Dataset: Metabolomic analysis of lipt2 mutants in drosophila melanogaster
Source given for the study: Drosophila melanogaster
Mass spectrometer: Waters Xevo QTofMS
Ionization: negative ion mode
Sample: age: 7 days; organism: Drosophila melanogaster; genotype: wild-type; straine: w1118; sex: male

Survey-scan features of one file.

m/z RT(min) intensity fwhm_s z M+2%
384.889 5.84 4.1e0 4 - -
195.811 5.85 2.8e1 7 - -
174.977 5.85 2.0e1 5 - -
120.623 5.85 5.1e0 6 - -
244.974 5.85 3.0e0 6 - -
155.867 5.87 1.7e1 9 - -
118.144 5.87 7.6e0 6 - -
174.114 5.87 5.1e0 6 - -
153.872 5.88 1.9e1 11 - -
199.809 5.88 1.6e1 8 - -
199.022 5.88 1.2e1 4 - -
518.031 5.88 5.1e0 5 - -
348.927 5.88 5.1e0 5 - -
116.037 5.92 2.0e0 7 - -
133.052 5.94 8.1e0 6 - -
314.978 5.94 5.1e0 5 - -
202.984 5.95 2.4e1 11 - -
384.993 5.95 1.3e1 6 - -
369.023 5.95 4.1e0 6 - -
228.902 5.96 1.0e1 6 - -
131.947 5.96 8.1e0 4 - -
99.048 5.96 7.3e0 6 - -
142.021 5.97 1.3e1 3 - -
61.018 5.97 3.0e0 6 - -
174.825 5.98 2.0e0 8 - -
158.990 5.99 3.5e1 56 - -
89.026 5.99 1.4e1 11 - -
202.090 5.99 6.1e0 8 - -
121.041 5.99 3.0e0 6 - -
118.936 6.01 1.4e1 8 - -
201.090 6.01 1.3e1 4 - -
102.959 6.01 1.0e1 6 - -
60.018 6.02 7.7e0 8 - -
114.058 6.02 4.1e0 4 - -
191.018 6.03 5.1e0 4 - -
134.945 6.04 1.8e1 8 - -
132.866 6.04 3.0e0 6 - -
91.003 6.04 3.0e0 6 - -
160.933 6.05 2.6e1 6 - -
103.042 6.05 6.1e0 15 - -
